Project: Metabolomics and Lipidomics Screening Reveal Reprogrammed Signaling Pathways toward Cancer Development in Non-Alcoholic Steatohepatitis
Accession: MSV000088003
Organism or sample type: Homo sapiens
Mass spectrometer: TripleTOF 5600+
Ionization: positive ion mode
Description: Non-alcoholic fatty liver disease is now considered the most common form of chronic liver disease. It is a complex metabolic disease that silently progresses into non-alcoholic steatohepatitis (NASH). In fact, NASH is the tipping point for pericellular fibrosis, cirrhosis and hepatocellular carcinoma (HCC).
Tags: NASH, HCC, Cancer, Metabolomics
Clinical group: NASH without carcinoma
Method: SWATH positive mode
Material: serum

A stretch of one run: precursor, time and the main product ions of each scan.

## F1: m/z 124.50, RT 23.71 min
strong (>30%): 65.0381 72.0821 73.0650 77.0399 93.0551 106.0634 107.0710 108.0747 119.0845 122.0954
medium (5-30%): 51.0226 55.0545 59.0494 60.0443 74.0589 79.0545 83.0476 100.0731 103.0512 109.0075 109.0806 110.0648

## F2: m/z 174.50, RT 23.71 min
strong (>30%): 158.1543
medium (5-30%): 57.0709 67.0545 79.0544 92.0498 102.0902 107.0845 130.0755 135.1049 145.0941 149.0253 156.1111 158.0964 159.1618 162.1374 167.0782 169.0739 170.0977
weak (<5%): 73.0590 131.0582 150.1332

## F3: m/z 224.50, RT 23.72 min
strong (>30%): 205.1606
medium (5-30%): 55.0551 67.0588 79.0518 93.0715 105.0691 121.1066 133.0973 135.1213 140.9967 149.0204 151.1142 158.1522 159.1198 163.1514 177.0526 189.1698 207.1744
weak (<5%): 81.0686 109.1034

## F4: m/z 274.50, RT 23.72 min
strong (>30%): 149.0232 245.2260
medium (5-30%): 67.0522 71.0856 79.0557 81.0704 109.0945 121.0999 123.1197 145.0975 147.1118 191.1842 201.0488 251.2180 256.3044 263.2487
weak (<5%): 57.0724 83.0854 91.0526

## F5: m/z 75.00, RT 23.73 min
strong (>30%): 59.0585 60.0451
medium (5-30%): 53.0398 55.0572 56.0492 61.0379 69.0441 72.0414 72.0855

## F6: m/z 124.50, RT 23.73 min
strong (>30%): 59.0489 60.0438 72.0809 73.0666 78.0315 79.0545 93.0571 106.0655 107.0712 108.0799 109.0104 114.0886 122.0927
medium (5-30%): 55.0525 77.0371 86.0615 92.0511 109.0783 110.0909 120.0366 120.0775 121.0848

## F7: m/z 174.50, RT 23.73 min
strong (>30%): 135.1102 149.0222 158.1566
medium (5-30%): 57.0709 65.0392 77.0433 78.0369 95.0822 102.0907 106.0698 114.9623 117.0575 152.1413 157.0922 159.1608 162.1302 170.0982
weak (<5%): 73.0626 121.0304 172.1117

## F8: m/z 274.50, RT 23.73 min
strong (>30%): 149.0232
medium (5-30%): 57.0705 81.0686 95.0833 133.0934 149.1295 195.1379 245.2197

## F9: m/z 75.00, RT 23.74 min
strong (>30%): 59.0617 60.0450
medium (5-30%): 58.0662 61.0403 67.0567 70.0660 72.0828
weak (<5%): 51.0231 53.0400 58.0274

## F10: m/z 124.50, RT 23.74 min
strong (>30%): 60.0441 93.0522 107.0755 108.0795 120.0794 122.0958
medium (5-30%): 53.0399 59.0496 65.0401 72.0855 73.0641 77.0374 82.0652 86.0630 100.0783 103.0567 105.9547 106.0631 109.0131 114.0840 121.0778 121.0954

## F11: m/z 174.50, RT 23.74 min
strong (>30%): 152.1451 158.1541
medium (5-30%): 55.0560 60.0478 73.0655 97.0683 97.0989 102.0934 132.0777 135.0992 145.0836 149.0243 153.1325 158.1021 159.0856 159.1604 160.1561 161.0975 162.0813 170.0794 170.1025 172.1187

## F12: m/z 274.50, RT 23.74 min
strong (>30%): 149.0216
medium (5-30%): 67.0521 81.0691 95.0779 263.2343
weak (<5%): 55.0519 121.1016 141.0885 153.1308 205.0885 251.1928

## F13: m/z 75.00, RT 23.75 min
strong (>30%): 60.0443
medium (5-30%): 59.0580 61.0434 65.0396 69.0440 70.0652
weak (<5%): 55.0571 58.0264

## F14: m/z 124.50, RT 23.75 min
strong (>30%): 60.0462 72.0785 73.0660 79.0572 93.0590 106.0633 107.0733 108.0820 109.0099 109.0730 118.0686 122.0980
medium (5-30%): 51.0218 53.0383 55.0541 65.0371 67.0454 91.0564 92.0505 100.0740 114.0918 120.0843

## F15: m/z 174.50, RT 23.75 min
strong (>30%): 158.1552
medium (5-30%): 55.0544 59.0488 73.0655 91.0579 92.0577 93.0590 102.0901 132.0816 135.1048 143.0765 149.0263 152.1450 156.0771 158.0963 159.1568 163.0414 170.0996 171.1524 172.1095
weak (<5%): 60.0478 137.0997

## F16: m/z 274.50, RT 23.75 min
strong (>30%): 149.0229
medium (5-30%): 55.0534 67.0532 81.0677 133.1012 137.1302 159.1097 171.0440 197.1936
weak (<5%): 95.0853 123.1053 191.1485 251.1972

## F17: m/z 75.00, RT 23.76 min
strong (>30%): 59.0564 60.0446
medium (5-30%): 53.0394 58.0663 61.0457 72.0787

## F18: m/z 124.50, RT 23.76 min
strong (>30%): 65.0359 72.0795 73.0636 77.0381 93.0543 106.0612 107.0744 108.0791 109.0115 121.0910 122.0967
medium (5-30%): 60.0441 78.0294 79.0506 80.0473 100.0766 103.0524 114.0915 115.0541 117.0582 120.0458 120.0829

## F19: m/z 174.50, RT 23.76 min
strong (>30%): 158.1535
medium (5-30%): 65.0380 73.0632 91.0546 105.0692 115.0546 121.0739 132.0802 135.1035 136.1030 149.0199 158.0987 159.0770 159.1554 162.0959 163.0409 164.1340 168.0771 170.0926 171.0664 172.0894
weak (<5%): 92.0510

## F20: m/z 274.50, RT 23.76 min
strong (>30%): 95.0864 149.0244
medium (5-30%): 55.0568 67.0545 97.0643 177.1341
weak (<5%): 57.0709 69.0700 97.1027 101.0616 205.0848

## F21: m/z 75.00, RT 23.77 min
strong (>30%): 60.0440 72.0812
medium (5-30%): 51.0220 53.0365 58.0609 59.0464 61.0355
weak (<5%): 58.0293 70.0637

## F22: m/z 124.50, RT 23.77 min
strong (>30%): 108.0781 122.0952
medium (5-30%): 51.0233 60.0417 65.0367 66.0350 67.0478 70.0641 72.0789 77.0346 78.0369 79.0548 80.0476 91.0546 93.0559 106.0668 107.0736 109.0098 109.0694 110.0619 114.0877 121.1003

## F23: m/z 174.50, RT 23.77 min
strong (>30%): 158.1534 163.0383
medium (5-30%): 55.0538 69.0717 81.0667 92.0578 93.0591 95.0826 102.0914 113.0623 121.0894 144.0752 149.0229 152.1383 158.0941 162.1258 163.1474 164.1467 169.0803 170.0926 171.1403 172.0919

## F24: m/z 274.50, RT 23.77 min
strong (>30%): 149.0256 263.2394
medium (5-30%): 95.0854 109.1004 121.1034 201.0519
weak (<5%): 55.0524

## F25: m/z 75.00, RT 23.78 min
strong (>30%): 59.0591 60.0446
medium (5-30%): 53.0373 60.0767 61.0385 65.0352 69.0441
weak (<5%): 68.0433 72.0784

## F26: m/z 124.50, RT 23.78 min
strong (>30%): 100.0748 106.0639 108.0777 122.0921
medium (5-30%): 59.0478 60.0430 65.0386 67.0417 72.0792 73.0620 77.0399 78.0321 89.0650 93.0574 103.0537 107.0771 109.0113 110.0631 114.0896 118.0646 120.0545 120.0798

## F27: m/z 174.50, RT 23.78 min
strong (>30%): 158.1551
medium (5-30%): 55.0534 57.0687 73.0652 89.0610 91.0565 94.0644 95.0862 102.0963 120.0442 120.0891 130.0705 135.1195 149.0215 150.1295 152.0825 152.1382 158.1005 159.1570 163.0400 165.1087 170.0888

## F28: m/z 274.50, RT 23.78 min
strong (>30%): 149.0230
medium (5-30%): 57.0708 65.0380 67.0533 81.0723 97.0990 149.1380 150.0336 163.1097 165.1251 171.1180
weak (<5%): 71.0843

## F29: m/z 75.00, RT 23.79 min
strong (>30%): 60.0434
medium (5-30%): 53.0387 59.0602 65.0363 70.0663 72.0760 73.0637
weak (<5%): 61.0379

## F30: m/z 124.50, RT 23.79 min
strong (>30%): 59.0484 60.0408 65.0371 77.0380 78.0307 103.0549 106.0665 107.0610 108.0785 109.0761 120.0421 120.0844 122.0966
medium (5-30%): 55.0513 58.0280 73.0625 85.0660 89.0596 92.0456 93.0523 109.0103 110.0641
